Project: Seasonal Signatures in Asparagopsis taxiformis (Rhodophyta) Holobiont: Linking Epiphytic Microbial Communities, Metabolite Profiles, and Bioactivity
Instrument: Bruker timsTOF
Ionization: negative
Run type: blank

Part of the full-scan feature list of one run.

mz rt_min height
522.807 6.72 2.7e3
291.201 6.74 3.4e4
437.158 6.74 1.7e3
166.958 6.81 2.8e3
395.244 6.83 3.6e3
206.950 6.85 1.4e4
594.964 6.85 6.8e3
457.126 6.88 1.7e3
311.169 6.90 3.3e4
309.175 6.96 1.2e4
305.216 7.00 2.2e4
274.182 7.03 1.3e4
199.171 7.07 9.2e3
353.201 7.09 7.7e3
272.167 7.09 2.2e3
325.185 7.14 4.2e4
471.142 7.14 1.8e3
397.227 7.16 4.1e3
293.179 7.20 1.6e4
235.135 7.23 3.2e3
319.232 7.25 8.2e3
134.973 7.25 1.9e3
246.943 7.30 1.9e3
299.260 7.34 2.2e3
227.202 7.35 9.6e3
339.201 7.39 3.1e4
379.193 7.39 1.7e3
653.302 7.45 1.1e4
225.186 7.45 7.7e3
337.206 7.48 8.1e3
213.186 7.55 4.6e3
473.283 7.62 2.8e4
381.232 7.62 4.5e3
425.258 7.69 2.5e3
352.864 7.71 3.7e3
297.244 7.71 2.2e3
321.211 7.73 6.2e3
251.202 7.75 1.8e3
263.166 7.85 4.7e3
118.952 7.85 2.8e3
313.275 7.87 3.4e3
239.202 7.90 1.3e4
233.155 7.90 4.4e3
253.218 7.92 1.9e4
392.857 7.92 2.4e3
246.899 7.96 4.2e3
205.160 7.98 3.3e4
365.238 8.02 2.3e3
227.202 8.04 1.1e5
286.891 8.08 3.2e3
367.165 8.08 1.8e3
241.218 8.11 1.3e4
250.145 8.15 3.0e3
180.926 8.15 2.1e3
443.142 8.29 2.5e3
575.205 8.29 2.0e3
205.160 8.31 2.5e5
295.265 8.31 6.1e3
535.213 8.33 3.1e3
253.218 8.37 2.0e5
641.177 8.37 1.6e3
433.333 8.42 2.3e3
429.214 8.42 1.7e3
511.252 8.46 2.2e3
469.240 8.52 4.7e3
241.218 8.54 1.3e5
353.307 8.58 3.1e4
343.268 8.58 3.2e3
351.291 8.58 2.6e3
134.973 8.63 2.7e3
487.205 8.63 2.2e3
433.332 8.63 1.7e3
470.243 8.65 1.8e3
341.307 8.67 3.6e3
484.307 8.69 1.4e4
307.196 8.69 3.7e3
327.180 8.69 2.7e3
279.234 8.74 3.3e4
156.955 8.74 1.7e3
305.198 8.76 4.0e4
447.257 8.76 1.8e3
283.265 8.81 2.0e4
351.292 8.81 1.6e4
534.304 8.81 8.8e3
481.333 8.81 3.8e3
468.234 8.81 2.5e3
267.234 8.84 4.2e4
341.271 8.87 4.0e3
429.248 8.89 8.5e3
672.294 8.89 4.5e3
489.269 8.89 4.0e3
467.232 8.94 6.0e3
116.973 8.94 2.9e3
475.254 8.94 2.0e3
527.200 8.94 1.7e3
488.258 8.94 1.7e3
658.279 8.99 5.7e3
465.225 8.99 4.8e3
367.165 8.99 1.7e3
255.234 9.02 1.8e6
585.530 9.02 3.8e4
323.221 9.02 8.5e3
295.227 9.02 8.3e3
337.237 9.02 6.4e3
369.281 9.02 4.3e3
729.626 9.02 3.9e3
663.506 9.02 3.4e3
305.249 9.02 2.4e3
487.195 9.02 2.0e3
330.292 9.05 3.8e4
521.221 9.08 1.9e3
313.079 9.12 8.4e3
640.305 9.12 3.5e3
165.041 9.12 3.5e3
496.283 9.12 3.0e3
332.293 9.12 2.3e3
733.596 9.12 1.7e3
700.326 9.15 2.6e4
556.303 9.15 1.6e3
516.289 9.18 7.3e3
476.277 9.18 3.6e3
489.192 9.18 1.7e3
676.281 9.21 4.3e3
697.654 9.21 1.8e3
281.249 9.24 2.9e5
367.359 9.24 6.0e4
686.310 9.24 4.7e4
611.545 9.24 8.8e3
701.329 9.24 8.2e3
349.237 9.24 2.0e3
917.622 9.27 2.4e3
977.644 9.30 4.9e3
696.616 9.30 4.5e3
545.459 9.30 2.6e3
963.627 9.32 2.3e3
734.592 9.32 1.8e3
953.599 9.35 2.0e3
269.249 9.38 1.1e5
408.269 9.38 4.0e4
599.545 9.38 5.0e3
469.288 9.38 3.8e3
445.240 9.43 3.0e4
732.592 9.43 3.5e3
407.266 9.45 1.3e5
443.243 9.45 6.6e4
453.272 9.45 3.8e4
409.266 9.45 1.4e4
393.375 9.48 1.6e4
456.274 9.48 3.3e3
626.272 9.48 2.5e3
467.288 9.50 3.1e4
435.297 9.50 2.0e3
444.245 9.52 2.1e4
307.265 9.52 5.6e3
447.239 9.52 3.3e3
239.061 9.52 3.3e3
410.267 9.52 3.2e3
313.079 9.52 2.2e3
470.262 9.52 2.1e3
297.280 9.61 2.6e3
328.287 9.61 1.9e3
658.279 9.63 5.2e3
720.296 9.63 2.3e3
768.601 9.67 1.8e3
406.289 9.70 2.7e3
804.577 9.70 1.7e3
242.177 9.72 1.8e3
311.296 9.76 5.3e3
295.265 9.78 1.9e5
625.561 9.78 5.5e3
369.302 9.78 2.5e3
563.250 9.78 2.0e3
602.516 9.80 5.0e3
638.493 9.80 4.0e3
442.266 9.80 2.2e3
640.492 9.80 1.8e3
415.323 9.84 3.3e3
639.497 9.87 2.1e3
441.264 9.89 6.1e3
648.522 9.89 2.4e3
118.919 9.91 3.2e3
365.266 9.99 5.1e3
351.253 9.99 4.5e3
283.265 10.02 9.2e5
613.561 10.02 2.8e4
757.657 10.02 4.3e3
700.326 10.04 2.1e4
395.390 10.04 2.6e3
761.545 10.04 2.4e3
476.277 10.04 1.9e3
686.310 10.07 6.2e4
720.296 10.07 6.4e3
747.528 10.07 2.7e3
391.022 10.07 2.2e3
710.266 10.07 2.1e3
640.304 10.07 1.8e3
737.498 10.07 1.7e3
837.575 10.10 1.1e4
813.529 10.10 5.7e3
777.554 10.10 2.1e3
